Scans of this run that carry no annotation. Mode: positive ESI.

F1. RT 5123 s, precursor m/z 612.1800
283.0993 60
355.0753 547
356.0407 309
357.0335 999
527.2227 77
552.0662 57
579.1678 73
593.5458 84
594.5978 62
595.4127 98

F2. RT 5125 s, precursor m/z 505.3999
283.1209 183
417.1977 215
420.2659 146
445.2210 618
446.2303 235
447.4827 247
461.4066 122
487.4868 999
488.5409 210
497.2154 416

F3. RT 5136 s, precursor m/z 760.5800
184.0361 999
281.0496 192
283.1234 100
431.2127 82
504.3099 86
505.1861 222
700.6447 77
702.6166 76
742.6871 245
743.7367 206

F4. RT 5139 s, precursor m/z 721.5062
465.4043 249
594.9712 181
595.5946 508
636.4754 202
661.6479 599
662.6344 216
663.5568 217
702.8121 478
703.7487 999
704.6523 443

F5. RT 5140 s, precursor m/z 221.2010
88.9769 63
104.1289 89
122.0145 85
161.1331 394
165.1335 513
175.1870 145
179.1649 398
185.1722 152
193.1262 154
203.1512 999

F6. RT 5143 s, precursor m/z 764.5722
476.3365 106
493.3550 174
594.9504 119
679.5247 376
704.6794 300
706.6034 188
721.5829 149
728.7545 137
746.7574 999
747.7480 424

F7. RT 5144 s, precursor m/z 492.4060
343.0488 90
432.1958 305
433.3116 175
434.2485 199
447.3265 999
448.3659 109
450.4503 88
474.4082 766
475.4149 415
483.7123 184

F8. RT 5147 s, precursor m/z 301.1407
223.0967 197
240.2087 893
241.0717 733
243.0694 231
257.2713 311
258.2438 208
259.1778 344
269.1818 500
283.2352 999
284.3441 535

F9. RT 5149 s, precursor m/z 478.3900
167.9949 44
263.9001 174
281.9108 89
304.9033 166
322.9138 380
359.8386 62
360.8379 659
418.8549 183
419.8515 999

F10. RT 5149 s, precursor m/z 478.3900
404.3073 104
415.3238 111
416.4501 163
418.4914 546
419.4504 180
420.3520 311
421.3778 119
443.3484 135
460.2748 999
461.2872 653

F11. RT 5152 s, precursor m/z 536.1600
149.0446 386
167.0549 119
281.0505 515
299.0610 999
344.9757 108
359.0278 159
415.0355 546
417.8560 193
476.8691 443
503.1065 118

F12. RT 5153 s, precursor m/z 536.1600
281.0264 252
503.1556 408
517.7734 43
519.1454 999

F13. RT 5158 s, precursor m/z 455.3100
323.2057 119
370.0601 188
371.1414 999
381.1070 124
395.3169 489
396.2529 149
397.2217 256
411.3612 131
437.2743 864
438.3857 306

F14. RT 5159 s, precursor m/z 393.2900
149.0049 156
149.9503 244
150.9973 186
280.1369 172
281.1176 356
333.1037 256
335.2626 157
348.9263 102
375.2574 999
376.2720 238

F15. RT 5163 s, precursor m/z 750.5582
663.5125 143
665.2758 344
690.6925 515
691.4301 136
692.5878 185
707.6632 999
732.1044 207
732.7487 459
733.5548 468
741.8226 239

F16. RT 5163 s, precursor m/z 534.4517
288.9091 220
300.9081 134
306.9193 174
322.9146 140
347.9211 212
415.8596 399
433.8661 141
474.8714 999
475.8738 193
492.8798 419

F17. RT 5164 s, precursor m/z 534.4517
385.3365 221
415.8464 206
449.0840 141
474.3007 632
475.1005 289
476.3127 145
490.4282 97
499.3592 99
516.5129 999
517.4288 623

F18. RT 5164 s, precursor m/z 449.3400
141.1458 411
289.0804 227
290.1743 464
291.2500 641
309.2727 220
389.3036 340
390.2631 188
391.3123 227
431.3083 999
432.2531 201

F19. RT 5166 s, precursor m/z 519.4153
281.1186 152
434.1313 116
445.1967 105
459.3432 422
461.2506 213
475.1800 93
477.3125 89
501.3670 999
502.3288 237
503.2018 173

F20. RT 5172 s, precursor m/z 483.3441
329.1527 219
343.2892 118
399.1816 126
423.2607 530
424.1981 165
425.2869 256
464.6541 158
465.4138 999
466.3723 790
474.8808 159

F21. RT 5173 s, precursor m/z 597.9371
428.2668 182
513.2214 527
537.4591 546
538.3395 459
539.4420 303
562.7198 210
579.6409 547
580.5064 853
581.4284 999
582.0607 162

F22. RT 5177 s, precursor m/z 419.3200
117.0697 183
149.0230 274
360.8381 999

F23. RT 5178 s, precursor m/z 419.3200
85.0834 129
127.0765 576
148.9842 190
275.1196 999
293.1829 277
297.1890 131
359.2753 125
361.1078 88
401.3447 336
402.2929 98

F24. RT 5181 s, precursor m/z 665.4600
352.4202 111
552.3815 62
553.4456 143
605.3823 45
608.4848 257
609.4653 999
630.5773 61
646.8569 183
647.7186 269
648.5336 83

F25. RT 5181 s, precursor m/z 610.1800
149.0447 90
221.0842 180
239.0948 130
281.0507 84
285.0093 110
299.0615 148
355.0697 999
400.9845 60
415.0360 101
418.9948 46

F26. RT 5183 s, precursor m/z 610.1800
221.1026 41
281.0444 53
355.0969 999
371.1041 48
577.2735 48
591.7728 197
592.7222 110
593.4093 50

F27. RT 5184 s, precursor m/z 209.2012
139.0673 66
149.0805 678
153.1942 40
167.0224 392
191.0758 999
192.1697 56

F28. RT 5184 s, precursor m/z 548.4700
106.8873 594
120.9956 860
133.0849 804
142.9524 621
247.8039 599
306.1425 783
310.0435 590
317.0359 612
436.8304 630
548.4672 999

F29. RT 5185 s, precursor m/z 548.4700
463.2681 220
474.7265 206
475.5164 575
488.2348 428
489.3051 206
490.4092 105
504.4742 127
506.3504 159
530.5448 996
531.4680 999

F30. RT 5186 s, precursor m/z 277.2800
132.0516 366
146.1103 999
259.1508 123

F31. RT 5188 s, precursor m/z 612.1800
149.0445 174
221.0838 221
239.0941 130
285.0090 124
299.0609 159
301.0582 125
355.0692 600
356.0697 369
357.0667 999
417.0334 119

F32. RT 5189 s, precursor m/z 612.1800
283.0878 67
355.0624 570
356.0819 427
357.0924 999
527.1977 86
552.3391 85
579.1312 92
593.5829 97
594.5560 116
595.3765 158

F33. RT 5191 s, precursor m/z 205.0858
81.0682 54
108.9919 53
135.1202 61
146.8835 105
149.0809 999
163.9868 158
169.1173 55
177.1828 212
187.1175 442
188.0460 197

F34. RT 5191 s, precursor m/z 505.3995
417.2530 129
420.1003 103
420.9406 107
445.2723 314
447.2477 121
463.2559 141
469.5039 112
487.4612 999
488.3256 150
497.0371 173

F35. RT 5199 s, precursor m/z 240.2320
100.0752 416
141.0499 57
164.1573 45
180.0851 85
181.1425 999
222.1486 124
223.1693 53

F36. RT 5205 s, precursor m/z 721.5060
595.5128 477
636.6866 216
643.5552 160
660.7343 137
661.5153 321
662.5479 149
663.4749 213
702.7372 548
703.7209 999
704.5978 575

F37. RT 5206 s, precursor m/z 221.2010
118.1229 139
150.1964 111
161.1517 175
163.1502 195
175.2155 155
177.1925 216
178.1724 104
179.1871 326
203.1593 999
204.1707 207

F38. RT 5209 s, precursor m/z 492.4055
392.6790 139
407.2976 161
432.1396 577
433.2473 230
434.3183 143
447.4183 999
448.3355 153
474.3814 828
475.3890 683
483.7788 172

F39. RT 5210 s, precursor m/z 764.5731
642.5345 191
674.6560 170
679.5481 490
704.7427 360
706.4072 360
729.3634 329
746.1075 290
746.7570 673
747.6229 999
755.9075 280

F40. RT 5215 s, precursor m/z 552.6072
296.3475 532
300.3713 52
492.3306 41
496.4086 117
534.6729 999
535.6599 424

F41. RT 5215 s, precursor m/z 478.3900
167.9943 45
263.9006 162
281.9118 91
304.9041 159
322.9138 359
359.8423 71
360.8380 629
418.8548 156
419.8517 999

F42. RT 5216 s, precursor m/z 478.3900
393.2280 295
415.1448 223
418.2142 757
419.1380 554
420.1263 345
433.2953 282
442.5011 230
447.3259 216
460.3446 999
461.3756 888

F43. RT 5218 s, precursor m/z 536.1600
149.0447 376
167.0552 133
281.0507 574
299.0613 999
344.9760 112
359.0277 160
415.0360 579
417.8564 184
476.8696 445
503.1074 129

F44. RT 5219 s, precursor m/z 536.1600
281.0147 259
503.1044 409
519.0964 999

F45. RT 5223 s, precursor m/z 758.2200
149.0446 194
184.0730 999
221.0837 103
225.0425 105
281.0502 146
299.0614 300
341.0167 115
355.0695 105
359.0276 240
415.0359 120

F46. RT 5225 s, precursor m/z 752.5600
390.3030 392
664.8813 192
667.5927 304
692.3792 247
693.6182 267
709.6361 345
716.7969 211
734.0605 222
734.7682 999
735.6509 474

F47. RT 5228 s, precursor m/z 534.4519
288.9087 287
300.9095 153
306.9189 141
347.9225 252
415.8603 482
433.8709 148
474.8713 999
475.8710 188
492.8820 428
493.8812 180

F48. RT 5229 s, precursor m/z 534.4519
416.0274 174
449.2430 148
474.1725 613
475.1174 491
476.2489 297
492.4153 212
498.3718 115
499.5267 118
516.4184 999
517.3484 690

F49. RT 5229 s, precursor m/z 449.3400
141.1552 678
142.1203 356
143.1666 250
289.1818 463
290.1348 736
291.1884 733
389.0837 428
391.1106 279
431.3795 999
432.4373 320

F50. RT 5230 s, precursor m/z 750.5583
386.8340 286
626.6034 283
662.6476 207
665.2295 424
668.5734 198
690.6124 464
707.6335 770
731.9624 244
732.7892 999
733.7017 400

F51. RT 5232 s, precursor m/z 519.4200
434.5251 116
459.2906 322
460.2182 149
461.3549 250
477.1744 102
483.5462 106
501.4176 999
502.2860 252
503.1491 204
510.5882 113

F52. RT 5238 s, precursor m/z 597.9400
411.2561 96
513.3350 278
529.6873 138
537.4300 356
538.2133 390
539.4156 222
540.3030 131
579.4365 413
580.4881 999
581.5192 858

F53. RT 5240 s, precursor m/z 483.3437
329.2430 209
365.0343 142
423.1002 585
425.1582 122
439.4398 141
440.2728 125
441.2627 129
465.2626 999
466.3607 685
475.1892 194

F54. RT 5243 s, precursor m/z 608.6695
296.3195 205
297.3568 45
352.3847 249
353.3659 63
552.4071 146
590.7638 999
591.7233 552

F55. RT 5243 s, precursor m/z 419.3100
117.0698 106
149.0230 191
360.8381 999

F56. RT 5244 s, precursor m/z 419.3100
85.1122 269
127.0179 713
149.0287 361
275.1261 999
289.1048 107
293.1464 475
297.0916 293
359.1570 408
361.2962 135
401.2720 610

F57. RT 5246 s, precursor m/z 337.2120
183.1270 85
252.2379 112
277.1306 400
279.1715 145
291.2186 82
293.1996 93
295.3078 169
301.2231 122
319.2986 999
320.2822 137

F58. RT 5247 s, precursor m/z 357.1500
245.2532 226
257.0954 206
297.2921 286
298.0551 175
299.2379 297
315.2568 189
338.4039 191
339.1927 999
340.2693 354
348.7133 160

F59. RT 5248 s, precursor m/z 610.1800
149.0446 87
221.0840 170
239.0945 121
281.0507 79
285.0091 106
299.0611 151
355.0694 999
400.9840 55
415.0356 88
418.9950 44

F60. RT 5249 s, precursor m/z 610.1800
221.0883 42
281.0600 47
355.1138 999
356.0618 46
371.1485 57
577.1926 46
591.7823 181
592.8277 112

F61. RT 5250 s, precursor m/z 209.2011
148.9747 999
153.1833 46
163.1856 53
167.0078 497
182.1577 110
191.0133 878
191.9354 86

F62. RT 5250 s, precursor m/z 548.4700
106.8972 831
237.0247 920
279.8470 999
293.0271 802
309.1233 693
355.7521 769
386.7762 843
490.3445 954

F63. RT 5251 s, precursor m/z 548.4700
464.2684 118
475.2920 587
485.3734 116
487.9095 165
488.5680 149
489.4235 142
529.9210 147
530.5617 999
531.5008 831
532.2697 128

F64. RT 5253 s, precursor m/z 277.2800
132.0958 452
146.1665 999
259.1945 109

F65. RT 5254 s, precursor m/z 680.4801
593.6303 144
595.3131 296
620.4448 479
622.2638 137
624.4987 156
637.0303 168
645.5607 138
661.9691 181
662.6067 887
663.5461 999

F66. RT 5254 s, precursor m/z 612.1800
149.0446 173
221.0840 231
239.0947 150
287.0063 107
299.0611 139
301.0588 127
355.0695 665
356.0698 371
357.0669 999
417.0339 136

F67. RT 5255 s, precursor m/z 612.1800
355.0827 521
356.0982 362
357.0891 999
371.1254 68
527.1516 61
552.0549 88
579.1854 88
593.5785 88
594.6357 133
595.5829 128

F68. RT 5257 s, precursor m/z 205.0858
109.0614 130
123.1337 190
130.1481 92
144.1338 93
147.0670 134
148.9961 999
161.0691 154
163.0815 129
187.2285 519
188.2034 192

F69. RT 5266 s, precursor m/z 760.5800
184.0018 999
281.0369 185
283.0528 87
431.1278 136
503.1443 67
504.2365 108
505.1795 167
700.5297 69
742.7415 245
743.6187 144

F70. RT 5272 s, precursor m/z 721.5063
595.4355 320
601.4340 120
606.9366 137
660.9482 331
661.7583 233
685.5242 126
686.4785 130
702.7465 228
703.6619 999
704.7977 190

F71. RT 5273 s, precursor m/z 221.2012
137.0860 91
149.0116 105
151.1491 107
161.0937 306
163.0421 171
165.2068 109
179.0811 212
193.1326 175
203.1872 999
204.1103 177

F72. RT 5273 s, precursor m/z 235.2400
118.1225 999

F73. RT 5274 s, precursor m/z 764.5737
102.1277 999
106.8954 72
148.8315 72
184.0719 157
322.7317 75
436.7113 69
537.9203 70
539.9147 76
637.5021 81
680.6978 65

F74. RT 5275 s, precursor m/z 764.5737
623.6720 170
679.4082 427
703.7113 165
704.6425 413
705.6132 142
706.5565 265
721.4930 182
729.6547 126
746.6198 999
747.5940 332

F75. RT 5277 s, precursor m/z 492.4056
407.2784 108
418.2967 86
432.1363 348
433.3734 92
434.3198 108
446.5406 105
447.3836 999
474.3687 492
475.4217 350
483.6672 182

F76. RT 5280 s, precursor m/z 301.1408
153.2000 102
201.1897 90
222.1599 158
241.2897 658
242.1907 90
243.2044 165
255.2967 184
256.3144 109
257.1992 135
283.2184 999

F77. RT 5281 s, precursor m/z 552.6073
296.3408 587
297.3307 126
300.3557 56
313.1664 50
496.3559 171
534.6909 999
535.6528 619

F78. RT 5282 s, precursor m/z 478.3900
167.9943 41
263.9008 162
281.9125 91
304.9034 159
322.9141 372
359.8427 52
360.8384 572
418.8550 158
419.8520 999

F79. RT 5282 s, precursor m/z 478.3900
391.2813 113
393.2261 114
416.4422 95
418.1827 386
419.0575 426
420.2274 233
433.5089 171
447.4960 115
460.4211 999
461.3498 497

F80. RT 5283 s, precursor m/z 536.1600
149.0446 417
167.0551 123
281.0507 577
299.0612 999
344.9757 115
359.0280 165
415.0359 574
417.8564 215
476.8694 542
503.1065 118

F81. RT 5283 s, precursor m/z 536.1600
281.0501 255
503.1304 400
519.1041 999
519.7527 41

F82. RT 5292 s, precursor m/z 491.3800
403.3739 134
406.0929 160
431.1648 658
432.2194 135
433.3425 255
447.4014 113
455.4315 130
473.4944 999
474.4238 387
483.0798 124

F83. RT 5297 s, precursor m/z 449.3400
290.3075 629
291.2356 601
309.3077 254
389.3073 427
391.3356 210
407.2278 171
413.4422 333
431.3885 999
432.3025 214
433.3793 212

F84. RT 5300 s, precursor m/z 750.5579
663.7229 217
672.0806 301
689.5677 335
690.5160 493
691.4972 296
692.6201 470
706.6248 361
707.7224 500
732.7909 999
733.6331 541

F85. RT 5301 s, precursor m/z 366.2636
263.3185 100
279.3165 105
294.1526 100
304.2074 96
306.1850 495
307.2166 132
308.3333 173
324.3239 223
348.3103 999
349.2983 438

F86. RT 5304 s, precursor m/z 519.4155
281.1767 117
445.3319 107
459.2194 516
460.2176 143
461.3673 199
475.0980 107
477.1512 176
501.3542 999
502.1683 300
503.1909 265

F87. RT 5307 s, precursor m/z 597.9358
513.4383 275
537.4367 463
538.2734 453
539.6140 222
540.6133 274
554.5184 212
579.5600 682
580.5175 903
581.5075 999
588.6799 323

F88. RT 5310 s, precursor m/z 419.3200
117.0697 108
149.0229 224
359.8306 43
360.8380 999

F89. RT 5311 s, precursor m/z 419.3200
127.0773 423
148.9859 305
275.0880 999
293.2214 297
297.1589 138
334.1873 82
359.1102 165
361.2930 125
401.2928 473
402.3100 98

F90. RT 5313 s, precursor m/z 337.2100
179.1343 62
183.2020 60
249.2506 71
277.1985 372
279.1664 188
291.2482 102
295.2874 152
301.3008 167
319.2258 999
320.1854 156

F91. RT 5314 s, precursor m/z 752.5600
363.4159 139
390.2747 472
692.7083 121
693.4702 118
694.1814 175
709.7990 270
716.7533 172
734.1238 161
734.7751 999
735.6627 394

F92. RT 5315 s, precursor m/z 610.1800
149.0445 94
221.0840 177
239.0945 130
281.0505 84
285.0091 118
299.0610 152
355.0693 999
400.9837 59
415.0357 93
418.9949 46

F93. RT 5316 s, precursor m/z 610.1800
221.0153 46
280.9810 56
355.0424 999
355.7666 43
371.0782 60
577.1121 67
591.7047 164
593.0115 84

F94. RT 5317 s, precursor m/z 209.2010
139.1348 45
149.0489 662
167.0363 399
191.0800 999

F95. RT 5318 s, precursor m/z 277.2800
132.0940 368
146.1017 999
259.1866 117

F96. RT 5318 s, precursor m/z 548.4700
120.9957 758
133.0847 999
153.9335 587
177.1128 907
222.8070 671
225.2466 644
229.0818 552
293.1781 567
305.1371 778
423.7348 537

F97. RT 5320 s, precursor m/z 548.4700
463.2247 118
464.1484 105
474.5582 182
475.4249 543
488.3777 315
489.3364 155
490.3858 206
505.2091 105
530.5278 999
531.4243 575

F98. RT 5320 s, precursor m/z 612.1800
149.0445 334
221.0840 363
239.0943 232
285.0090 413
287.0058 313
299.0610 266
355.0692 662
356.0704 444
357.0667 999
402.9824 178

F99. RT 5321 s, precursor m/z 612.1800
221.0699 51
283.1792 49
355.0518 539
356.0607 340
357.0261 999
527.1720 51
552.6140 49
579.2372 103
594.8484 133
595.5514 56

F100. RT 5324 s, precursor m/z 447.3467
85.0628 197
99.1031 172
141.0882 624
148.9911 60
289.0721 999
307.2506 303
430.9949 58

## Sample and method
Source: Homo sapiens
Acquired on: LTQ Orbitrap Velos
Time: 48 h
Material: primary human airway epithelial cells
Treatment: mock infection
Method: lipidomics, positive mode, LC-MS/MS, LTQ Orbitrap Velos
Extract: MPLEx chloroform/methanol, lipid phase
Data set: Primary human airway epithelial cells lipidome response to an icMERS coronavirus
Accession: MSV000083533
